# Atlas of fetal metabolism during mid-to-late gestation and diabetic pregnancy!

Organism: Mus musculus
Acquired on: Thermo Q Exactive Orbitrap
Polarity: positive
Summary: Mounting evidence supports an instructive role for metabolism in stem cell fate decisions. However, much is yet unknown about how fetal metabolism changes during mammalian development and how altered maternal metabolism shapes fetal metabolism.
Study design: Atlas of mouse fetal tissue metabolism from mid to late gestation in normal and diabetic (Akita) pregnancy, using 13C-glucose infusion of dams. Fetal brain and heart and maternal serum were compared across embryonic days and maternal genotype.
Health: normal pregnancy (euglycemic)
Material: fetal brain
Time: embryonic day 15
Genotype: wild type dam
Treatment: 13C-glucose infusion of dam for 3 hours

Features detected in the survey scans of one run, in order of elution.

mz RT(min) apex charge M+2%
440.836 18.49 1.6e4 - -
824.765 18.49 6.4e3 - -
250.890 18.55 1.8e5 - -
312.890 18.55 1.1e5 - -
290.883 18.55 8.4e4 - -
334.872 18.55 8.2e4 - -
396.872 18.55 5.3e4 - -
542.854 18.55 4.9e4 - -
356.854 18.55 4.4e4 - -
228.909 18.55 4.1e4 - -
290.908 18.55 3.8e4 - -
186.917 18.55 3.5e4 - -
418.854 18.55 2.8e4 - -
374.890 18.55 2.7e4 - -
480.854 18.55 2.4e4 - -
268.901 18.55 2.1e4 - -
84.911 18.55 1.9e4 - -
144.908 18.55 1.7e4 - -
224.911 18.55 1.5e4 - -
266.864 18.61 1.7e5 - -
328.864 18.61 7.8e4 - -
350.846 18.61 5.6e4 - -
306.856 18.61 5.4e4 - -
412.846 18.61 4.1e4 - -
574.802 18.61 3.9e4 - -
222.916 18.61 1.3e4 - -
308.880 18.61 9.9e3 - -
228.006 18.61 9.6e3 - -
86.909 18.61 8.4e3 - -
306.882 18.67 5.1e4 - -
366.820 18.67 4.6e4 - -
322.830 18.67 4.2e4 - -
428.820 18.67 4.0e4 - -
590.776 18.67 3.7e4 - -
156.945 18.67 2.3e4 - -
268.862 18.67 2.0e4 - -
272.031 18.67 1.9e4 - -
390.864 18.67 1.8e4 - -
528.776 18.67 1.5e4 - -
136.946 18.67 9.3e3 - -
244.924 18.67 6.3e3 - -
122.945 18.72 1.5e5 - -
202.891 18.72 6.2e4 - -
444.794 18.72 5.5e4 - -
80.954 18.72 5.1e4 - -
244.882 18.72 4.8e4 - -
628.731 18.72 2.8e4 - -
160.895 18.72 2.0e4 - -
728.687 18.72 2.0e4 - -
124.943 18.72 1.2e4 - -
928.597 18.72 1.2e4 - -
404.776 18.72 1.2e4 - -
828.642 18.72 1.2e4 - -
766.641 18.72 9.5e3 - -
282.838 18.78 1.7e5 - -
344.838 18.78 8.8e4 - -
606.750 18.78 5.5e4 - -
382.794 18.78 4.7e4 - -
644.705 18.78 4.0e4 - -
160.878 18.78 3.3e4 - -
406.838 18.78 2.6e4 - -
544.750 18.78 2.6e4 - -
160.955 18.78 2.2e4 - -
844.617 18.78 2.0e4 - -
608.748 18.78 2.0e4 - -
706.705 18.78 2.0e4 - -
446.792 18.78 1.9e4 - -
682.660 18.78 1.4e4 - -
634.713 18.78 1.3e4 - -
782.615 18.78 1.2e4 - -
178.902 18.78 1.0e4 - -
684.691 18.78 9.1e3 - -
708.703 18.78 7.9e3 - -
246.881 18.78 7.5e3 - -
78.948 18.78 7.4e3 - -
338.804 18.83 4.0e4 - -
284.836 18.83 4.0e4 - -
94.919 18.83 3.9e4 - -
176.937 18.83 3.7e4 - -
94.954 18.83 3.6e4 - -
744.661 18.83 3.1e4 1 57
153.957 18.83 2.5e4 - -
164.897 18.83 2.2e4 - -
562.721 18.83 2.2e4 - -
176.903 18.83 2.2e4 - -
222.901 18.83 2.1e4 - -
94.926 18.83 2.1e4 - -
94.906 18.83 1.8e4 - -
356.776 18.83 1.8e4 - -
346.836 18.83 1.8e4 - -
646.704 18.83 1.7e4 - -
806.661 18.83 1.5e4 - -
384.792 18.83 1.4e4 - -
176.814 18.83 1.3e4 - -
200.920 18.83 1.2e4 - -
340.802 18.83 1.2e4 - -
753.646 18.83 1.2e4 - -
250.006 18.83 1.1e4 - -
610.701 18.83 1.1e4 - -
734.668 18.83 1.1e4 - -
